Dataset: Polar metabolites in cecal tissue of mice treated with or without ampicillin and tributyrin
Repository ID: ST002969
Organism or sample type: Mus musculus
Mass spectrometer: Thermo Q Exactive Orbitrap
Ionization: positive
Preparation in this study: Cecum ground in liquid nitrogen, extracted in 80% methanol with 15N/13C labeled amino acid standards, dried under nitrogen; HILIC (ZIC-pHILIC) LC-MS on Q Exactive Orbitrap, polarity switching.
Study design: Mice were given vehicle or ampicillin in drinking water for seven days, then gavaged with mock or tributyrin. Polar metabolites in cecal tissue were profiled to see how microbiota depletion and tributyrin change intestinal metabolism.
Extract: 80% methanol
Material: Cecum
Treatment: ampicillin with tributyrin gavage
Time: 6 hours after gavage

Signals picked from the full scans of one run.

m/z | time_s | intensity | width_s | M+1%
228.098 | 529 | 2.0e6 | 17 | 10
184.064 | 531 | 3.8e6 | 19 | -
190.107 | 531 | 1.5e6 | 63 | -
447.092 | 532 | 1.0e6 | 21 | 22
127.072 | 535 | 1.6e6 | 17 | -
134.027 | 537 | 4.4e6 | 17 | 4
262.165 | 539 | 2.5e6 | 19 | 15
58.065 | 539 | 1.7e6 | 13 | -
194.084 | 541 | 1.5e6 | 55 | -
129.104 | 541 | 1.4e6 | 6 | -
121.084 | 541 | 1.2e6 | 8 | -
114.066 | 543 | 1.3e6 | 9 | -
102.128 | 543 | 1.1e6 | 25 | -
166.086 | 547 | 8.8e7 | 17 | 10
120.081 | 547 | 1.6e7 | 17 | -
176.113 | 547 | 1.6e7 | 19 | -
129.104 | 547 | 2.4e6 | 8 | -
175.110 | 547 | 1.4e6 | 19 | -
72.975 | 548 | 1.9e6 | 23 | -
204.123 | 552 | 6.2e8 | 19 | 10
58.065 | 552 | 4.5e6 | 13 | 4
119.083 | 552 | 1.2e6 | 23 | -
118.122 | 552 | 1.0e6 | 11 | -
118.086 | 554 | 3.4e8 | 23 | 5
235.165 | 554 | 5.4e6 | 13 | 10
85.028 | 554 | 4.9e6 | 17 | 5
321.202 | 554 | 3.6e6 | 13 | 16
59.073 | 554 | 1.9e6 | 15 | -
263.196 | 554 | 1.0e6 | 13 | -
87.044 | 558 | 5.7e6 | 15 | -
146.117 | 560 | 1.2e8 | 15 | 8
152.107 | 560 | 1.3e6 | 17 | -
220.118 | 565 | 1.8e7 | 17 | 9
130.086 | 565 | 2.3e6 | 26 | 7
132.102 | 567 | 2.3e8 | 15 | 7
86.096 | 567 | 5.7e7 | 15 | 6
139.119 | 567 | 2.1e7 | 15 | -
72.976 | 567 | 1.0e6 | 15 | -
90.091 | 569 | 2.5e6 | 17 | -
493.281 | 573 | 5.1e6 | 26 | 30
122.096 | 575 | 3.0e7 | 13 | 8
613.282 | 575 | 3.5e6 | 20 | 31
144.618 | 578 | 2.4e6 | 17 | -
537.169 | 579 | 6.6e6 | 15 | 23
137.046 | 580 | 8.3e7 | 17 | 5
269.088 | 580 | 3.1e7 | 17 | 11
165.076 | 580 | 2.0e6 | 19 | 7
138.043 | 580 | 1.1e6 | 17 | -
182.102 | 582 | 1.5e6 | 19 | -
559.151 | 584 | 1.5e6 | 20 | 23
248.149 | 588 | 4.5e6 | 19 | -
176.128 | 590 | 1.2e6 | 22 | 11
132.102 | 591 | 2.1e8 | 19 | 7
86.096 | 591 | 6.9e7 | 19 | 6
139.119 | 591 | 2.5e7 | 17 | -
138.055 | 591 | 1.6e7 | 26 | -
92.110 | 591 | 6.9e6 | 17 | -
69.070 | 591 | 1.3e6 | 11 | 7
289.139 | 591 | 1.1e6 | 15 | -
139.058 | 595 | 1.2e6 | 26 | -
431.097 | 597 | 1.1e6 | 17 | 22
222.097 | 599 | 1.9e6 | 49 | -
114.055 | 603 | 1.0e6 | 9 | -
88.076 | 605 | 2.0e6 | 58 | -
101.107 | 605 | 1.0e6 | 13 | 4
162.076 | 607 | 2.9e7 | 17 | 7
204.087 | 607 | 3.1e6 | 53 | -
116.070 | 607 | 2.6e6 | 17 | 6
224.113 | 607 | 2.1e6 | 21 | 8
141.066 | 607 | 2.0e6 | 19 | 6
130.050 | 607 | 2.0e6 | 17 | 6
173.128 | 608 | 1.1e7 | 21 | 9
114.066 | 608 | 1.4e6 | 77 | -
446.196 | 609 | 1.3e6 | 34 | 23
162.112 | 612 | 1.6e6 | 19 | 8
114.055 | 612 | 1.3e6 | 9 | -
132.065 | 612 | 1.1e6 | 19 | 7
236.149 | 614 | 1.1e6 | 19 | 10
88.112 | 618 | 2.4e6 | 15 | 5
487.179 | 618 | 1.5e7 | 15 | 22
112.050 | 620 | 1.5e7 | 17 | 4
244.093 | 620 | 1.4e7 | 17 | 9
294.155 | 621 | 4.0e6 | 30 | 13
464.207 | 624 | 1.1e6 | 36 | 21
178.134 | 625 | 1.2e7 | 15 | 11
108.081 | 627 | 7.9e6 | 13 | 6
104.070 | 629 | 1.7e7 | 55 | 4
201.052 | 629 | 1.2e7 | 19 | 7
189.123 | 629 | 7.5e6 | 19 | 9
350.103 | 629 | 2.5e6 | 15 | 10
127.015 | 629 | 2.1e6 | 19 | -
223.034 | 629 | 1.3e6 | 19 | 5
150.058 | 631 | 1.8e8 | 17 | 5
104.053 | 631 | 1.8e7 | 17 | 5
282.120 | 631 | 3.9e6 | 17 | 13
102.055 | 631 | 1.8e6 | 19 | 6
151.058 | 631 | 1.3e6 | 17 | -
158.068 | 631 | 1.0e6 | 15 | -
133.032 | 633 | 2.3e7 | 17 | 6
156.072 | 633 | 2.1e7 | 19 | -
56.050 | 633 | 1.5e6 | 19 | -
205.097 | 635 | 2.6e7 | 17 | 12
188.071 | 635 | 8.3e6 | 17 | 13
138.049 | 635 | 2.4e6 | 19 | -
109.063 | 635 | 1.9e6 | 17 | -
212.095 | 637 | 1.6e7 | 96 | -
166.072 | 637 | 1.6e6 | 19 | 6
148.133 | 640 | 2.7e6 | 11 | 7
115.123 | 640 | 1.3e6 | 25 | 6
213.098 | 640 | 1.2e6 | 92 | -
198.124 | 642 | 1.3e7 | 17 | 10
130.086 | 646 | 1.7e7 | 15 | 7
204.123 | 646 | 1.8e6 | 8 | -
114.066 | 646 | 1.5e6 | 67 | -
148.097 | 648 | 3.6e6 | 17 | 7
86.060 | 648 | 1.1e6 | 55 | -
74.096 | 650 | 5.9e6 | 12 | 5
160.097 | 654 | 4.0e6 | 15 | 7
59.061 | 654 | 1.1e6 | 59 | -
87.092 | 658 | 4.5e6 | 10 | -
131.081 | 658 | 1.2e6 | 11 | -
116.070 | 660 | 3.8e8 | 11 | 6
118.086 | 660 | 8.3e7 | 19 | 5
122.084 | 660 | 3.6e7 | 11 | -
72.081 | 660 | 1.5e7 | 19 | 6
70.065 | 660 | 1.4e7 | 13 | 4
124.100 | 660 | 4.9e6 | 21 | -
100.112 | 660 | 3.5e6 | 19 | -
203.139 | 660 | 2.2e6 | 11 | -
143.118 | 660 | 2.1e6 | 8 | -
75.075 | 660 | 1.3e6 | 21 | -
117.067 | 660 | 1.3e6 | 13 | -
121.081 | 660 | 1.2e6 | 8 | -
157.097 | 660 | 1.2e6 | 13 | -
77.091 | 660 | 1.1e6 | 19 | -
58.065 | 661 | 3.0e6 | 6 | -
72.976 | 661 | 2.0e6 | 10 | -
104.141 | 665 | 1.7e6 | 8 | -
104.107 | 667 | 2.0e9 | 15 | 0
105.110 | 667 | 1.1e8 | 15 | 2
58.065 | 667 | 5.9e6 | 11 | -
207.207 | 667 | 5.0e6 | 8 | -
59.073 | 667 | 1.3e6 | 13 | -
72.977 | 669 | 4.6e6 | 13 | -
104.072 | 669 | 1.7e6 | 11 | -
60.081 | 677 | 9.9e7 | 10 | 4
86.096 | 677 | 2.1e6 | 13 | -
229.155 | 677 | 1.2e6 | 13 | -
126.102 | 679 | 3.0e6 | 10 | 9
284.099 | 679 | 2.8e6 | 15 | 12
152.057 | 681 | 1.4e6 | 17 | -
322.055 | 681 | 1.4e6 | 19 | -
277.089 | 681 | 1.2e6 | 15 | -
158.092 | 681 | 1.1e6 | 12 | -
170.092 | 682 | 1.2e7 | 13 | 8
212.095 | 682 | 8.7e6 | 15 | 8
234.077 | 682 | 1.6e6 | 19 | 7
164.092 | 682 | 1.3e6 | 13 | 8
107.052 | 682 | 1.2e6 | 10 | -
86.060 | 682 | 1.1e6 | 19 | -
90.091 | 684 | 4.0e7 | 10 | 4
104.070 | 684 | 1.0e7 | 17 | 5
267.134 | 684 | 8.8e6 | 17 | 15
143.081 | 684 | 3.8e6 | 13 | 7
171.113 | 684 | 2.2e6 | 19 | 9
198.087 | 684 | 1.9e6 | 15 | 10
146.081 | 686 | 3.9e6 | 13 | 8
187.108 | 686 | 1.4e6 | 13 | 9
58.065 | 692 | 4.2e6 | 8 | -
59.073 | 692 | 1.3e6 | 10 | -
106.086 | 694 | 1.0e7 | 13 | 5
162.112 | 696 | 7.1e8 | 17 | 7
160.133 | 696 | 1.0e8 | 17 | 9
137.071 | 696 | 3.4e6 | 11 | 8
163.110 | 696 | 2.7e6 | 17 | -
72.977 | 696 | 1.5e6 | 13 | -
146.117 | 702 | 2.9e7 | 17 | 8
59.060 | 702 | 1.9e7 | 10 | 3
151.035 | 705 | 1.2e6 | 27 | -
122.081 | 707 | 4.0e7 | 13 | 4
189.123 | 707 | 2.3e6 | 13 | 7
116.070 | 707 | 2.1e6 | 31 | -
280.139 | 707 | 1.8e6 | 17 | 12
189.087 | 707 | 1.0e6 | 21 | -
190.107 | 711 | 2.3e6 | 19 | 10
167.048 | 715 | 4.8e6 | 17 | 5
224.113 | 721 | 3.7e6 | 19 | 9
118.086 | 725 | 3.3e7 | 17 | 5
104.070 | 725 | 1.4e7 | 29 | 5
212.095 | 725 | 9.6e6 | 27 | 8
205.068 | 725 | 6.6e6 | 13 | 7
100.076 | 725 | 2.3e6 | 17 | 5
250.051 | 725 | 1.8e6 | 67 | 7
134.081 | 725 | 1.7e6 | 15 | 5
86.060 | 725 | 1.3e6 | 27 | 4
182.081 | 727 | 3.0e7 | 12 | 9
192.108 | 727 | 4.3e6 | 12 | -
139.050 | 727 | 3.8e6 | 15 | 7
165.055 | 727 | 3.3e6 | 12 | 10
136.076 | 727 | 2.2e6 | 12 | -
103.086 | 730 | 1.7e6 | 10 | -
277.089 | 730 | 1.7e6 | 17 | 12
256.081 | 730 | 1.6e6 | 21 | 12
137.071 | 732 | 4.5e7 | 10 | 7
293.063 | 732 | 1.9e6 | 19 | 11
130.097 | 732 | 1.5e6 | 12 | 4
368.127 | 732 | 1.4e6 | 21 | 19
300.165 | 736 | 1.2e6 | 14 | 12
120.102 | 736 | 1.1e6 | 54 | -
117.066 | 742 | 3.3e6 | 25 | -
160.076 | 746 | 2.5e7 | 17 | 11
177.102 | 746 | 1.8e7 | 17 | 10
175.108 | 750 | 8.2e6 | 14 | 7
184.060 | 750 | 1.7e6 | 16 | 9
188.103 | 750 | 1.5e6 | 16 | -
175.071 | 752 | 1.0e6 | 16 | 8
467.251 | 752 | 1.5e6 | 14 | 25
170.092 | 754 | 3.1e6 | 14 | 8
194.102 | 754 | 1.3e6 | 14 | 7
90.055 | 756 | 2.4e6 | 18 | 3
88.076 | 756 | 1.7e6 | 41 | 5
173.092 | 756 | 1.1e6 | 16 | -
189.123 | 756 | 1.0e6 | 16 | 8
127.050 | 758 | 7.4e6 | 14 | 6
59.061 | 758 | 1.4e6 | 27 | -
86.060 | 758 | 1.2e6 | 29 | 4
188.092 | 758 | 1.1e6 | 12 | 10
174.087 | 767 | 3.5e6 | 17 | 6
280.092 | 771 | 5.7e6 | 10 | 9
296.066 | 771 | 4.3e6 | 10 | 10
276.191 | 771 | 2.7e6 | 13 | 14
362.083 | 775 | 1.3e6 | 13 | 15
537.195 | 775 | 6.7e6 | 9 | 19
526.197 | 775 | 1.8e6 | 9 | 47
284.106 | 777 | 3.8e6 | 18 | 11
553.168 | 777 | 3.0e6 | 11 | 19
794.297 | 777 | 2.7e6 | 9 | 29
654.748 | 777 | 1.1e6 | 7 | 61
258.110 | 779 | 4.5e8 | 18 | 8
262.103 | 779 | 7.2e6 | 15 | 22
104.107 | 779 | 5.5e6 | 20 | 6
261.605 | 779 | 1.9e6 | 15 | -
125.000 | 779 | 1.6e6 | 11 | -
515.213 | 779 | 6.2e7 | 13 | 18
772.315 | 779 | 3.3e6 | 9 | 27
523.198 | 781 | 2.3e6 | 15 | 19
646.282 | 783 | 5.0e6 | 11 | 23
389.179 | 784 | 1.7e7 | 15 | 14
72.055 | 784 | 1.1e6 | 11 | -
777.351 | 785 | 1.1e6 | 11 | 26
72.978 | 788 | 3.8e6 | 18 | -
230.096 | 788 | 3.0e6 | 26 | -
87.079 | 788 | 1.4e6 | 15 | -
651.318 | 788 | 1.8e6 | 13 | 22
520.249 | 788 | 1.6e6 | 13 | 17
132.126 | 790 | 1.3e6 | 26 | -
132.077 | 793 | 1.7e9 | 28 | 4
525.285 | 794 | 1.8e6 | 13 | 19
263.146 | 795 | 3.7e7 | 19 | 8
133.074 | 795 | 2.0e7 | 28 | 5
87.079 | 797 | 1.1e6 | 9 | -
72.978 | 799 | 3.2e6 | 11 | -
217.129 | 805 | 2.7e6 | 13 | -
129.066 | 805 | 2.0e6 | 13 | -
72.979 | 805 | 1.7e6 | 6 | -
90.055 | 807 | 1.4e8 | 15 | 3
74.060 | 809 | 8.1e6 | 13 | 3
168.077 | 809 | 3.2e6 | 11 | -
190.107 | 809 | 2.1e6 | 17 | -
94.062 | 809 | 1.4e6 | 15 | -
120.065 | 811 | 9.2e7 | 15 | 5
102.055 | 811 | 1.4e7 | 15 | 4
125.076 | 811 | 3.4e6 | 15 | -
112.087 | 811 | 1.1e6 | 10 | -
146.092 | 816 | 1.5e7 | 15 | 5
262.128 | 816 | 2.4e6 | 13 | 15
247.058 | 818 | 2.5e6 | 13 | 7
189.123 | 818 | 2.3e6 | 17 | 9
120.102 | 818 | 1.4e6 | 40 | -
112.087 | 822 | 1.1e6 | 27 | -
156.077 | 824 | 1.1e8 | 28 | 6
349.117 | 824 | 2.7e7 | 13 | 12
165.088 | 824 | 1.2e7 | 27 | -
174.076 | 824 | 2.0e6 | 15 | 6
185.056 | 824 | 1.3e6 | 11 | 9
157.074 | 824 | 1.3e6 | 28 | 7
110.071 | 828 | 6.9e6 | 28 | -
110.027 | 828 | 6.6e6 | 15 | 2
304.150 | 828 | 2.2e6 | 13 | 12
248.113 | 828 | 1.8e6 | 13 | 11
204.087 | 830 | 1.2e6 | 15 | -
322.107 | 831 | 3.5e6 | 11 | 12
252.108 | 833 | 4.2e6 | 15 | 10
234.097 | 833 | 2.4e6 | 15 | 12
266.123 | 833 | 1.5e6 | 15 | 12
176.103 | 833 | 1.3e6 | 15 | -
104.070 | 835 | 2.8e7 | 17 | 4
87.044 | 835 | 5.2e6 | 15 | 5
86.060 | 835 | 5.1e6 | 19 | 5
206.152 | 839 | 1.8e6 | 22 | -
225.123 | 841 | 7.0e6 | 15 | 12
118.086 | 843 | 6.5e6 | 92 | 6
126.022 | 845 | 2.8e8 | 19 | 2
167.048 | 845 | 9.0e6 | 19 | 5
171.076 | 845 | 2.5e6 | 24 | -
127.021 | 845 | 2.4e6 | 19 | -
376.051 | 845 | 2.2e6 | 15 | -
574.095 | 845 | 1.8e6 | 13 | 19
130.050 | 846 | 7.6e7 | 22 | -
251.036 | 846 | 1.7e7 | 15 | 4
101.071 | 846 | 4.2e6 | 20 | 4
108.011 | 846 | 2.2e6 | 19 | -
501.066 | 847 | 6.0e6 | 13 | 13
626.081 | 847 | 3.3e6 | 11 | 17
751.095 | 847 | 1.4e6 | 13 | 23
147.076 | 848 | 2.5e8 | 22 | 5
84.044 | 848 | 1.0e7 | 24 | -
143.048 | 848 | 5.0e6 | 19 | -
176.092 | 848 | 4.3e6 | 15 | 7
148.073 | 848 | 2.0e6 | 22 | -
72.978 | 848 | 1.3e6 | 7 | -
131.053 | 850 | 4.0e6 | 22 | -
118.061 | 850 | 2.2e6 | 6 | -
290.134 | 850 | 1.7e6 | 15 | 10
189.087 | 856 | 1.1e6 | 15 | -
118.061 | 861 | 1.4e7 | 15 | 3
62.060 | 861 | 1.2e7 | 25 | 3
170.058 | 863 | 2.3e6 | 17 | 5
120.102 | 863 | 1.3e6 | 82 | -
133.061 | 867 | 3.1e7 | 15 | 5
266.123 | 867 | 1.2e7 | 19 | -
76.039 | 867 | 1.2e7 | 15 | 2
228.098 | 867 | 3.5e6 | 15 | 10
87.055 | 867 | 2.8e6 | 15 | 3
267.127 | 871 | 1.4e6 | 19 | 14
144.618 | 880 | 1.7e6 | 20 | -
216.063 | 882 | 2.4e7 | 16 | 5
332.562 | 882 | 3.8e6 | 16 | 25
60.045 | 882 | 3.2e6 | 18 | -
242.059 | 882 | 2.0e6 | 16 | 6
198.052 | 882 | 1.6e6 | 16 | 5
261.144 | 882 | 1.6e6 | 14 | 13
110.057 | 882 | 1.1e6 | 18 | -
664.116 | 882 | 2.2e7 | 14 | 26
106.050 | 884 | 3.5e7 | 18 | 3
123.055 | 884 | 7.5e6 | 18 | -
295.113 | 884 | 5.9e6 | 20 | 12
88.039 | 884 | 2.4e6 | 18 | 3
605.288 | 884 | 1.5e6 | 22 | 62
177.100 | 886 | 1.3e6 | 16 | -
176.103 | 887 | 1.2e8 | 16 | 7
159.076 | 887 | 3.5e7 | 16 | 7
348.070 | 887 | 1.2e7 | 14 | 11
113.071 | 887 | 2.1e6 | 16 | -
116.070 | 887 | 1.1e6 | 15 | -
70.065 | 887 | 1.1e6 | 16 | -
768.122 | 888 | 2.4e6 | 16 | 26
136.062 | 889 | 1.1e6 | 27 | 6
399.144 | 891 | 2.7e6 | 22 | 16
266.160 | 898 | 5.1e6 | 29 | 12
308.091 | 900 | 1.4e8 | 15 | 11
179.048 | 900 | 2.1e6 | 13 | 7
615.175 | 901 | 2.3e6 | 15 | 26
491.157 | 906 | 2.3e6 | 13 | 18
58.065 | 908 | 2.2e6 | 9 | -
72.978 | 910 | 1.5e6 | 13 | -
184.073 | 911 | 4.2e8 | 20 | 6
367.139 | 911 | 1.1e7 | 11 | 10
185.071 | 911 | 1.5e6 | 20 | -
86.096 | 911 | 1.1e6 | 20 | -
538.782 | 912 | 1.1e6 | 24 | 5
302.244 | 913 | 2.3e6 | 20 | -
717.705 | 914 | 1.1e6 | 26 | 116
58.065 | 915 | 1.9e6 | 15 | -
151.625 | 917 | 1.9e8 | 20 | 17
152.124 | 919 | 1.9e6 | 20 | 15
72.979 | 919 | 1.2e6 | 13 | -
262.051 | 919 | 1.1e6 | 37 | -
148.060 | 921 | 2.7e8 | 17 | 5
130.050 | 921 | 3.5e7 | 17 | 5
84.044 | 921 | 1.5e7 | 17 | 4
102.055 | 921 | 1.3e7 | 17 | 5
154.074 | 921 | 2.2e6 | 17 | -
171.076 | 921 | 1.2e6 | 15 | -
260.197 | 924 | 6.9e6 | 16 | 12
190.071 | 924 | 1.0e6 | 16 | -
132.113 | 928 | 1.5e6 | 23 | 9
652.229 | 928 | 4.5e6 | 13 | 28
162.076 | 933 | 1.1e7 | 13 | 6
310.113 | 933 | 2.9e6 | 13 | 11
144.618 | 933 | 2.6e6 | 20 | -
144.065 | 933 | 1.1e6 | 14 | 8
245.113 | 935 | 4.1e6 | 14 | 12
522.203 | 935 | 1.0e7 | 16 | 21
527.158 | 937 | 6.7e6 | 20 | 20
638.213 | 937 | 4.1e6 | 13 | 26
543.132 | 937 | 3.0e6 | 20 | 21
88.039 | 939 | 5.6e6 | 16 | 3
489.115 | 939 | 6.4e6 | 13 | 16
134.045 | 940 | 3.2e7 | 16 | 4
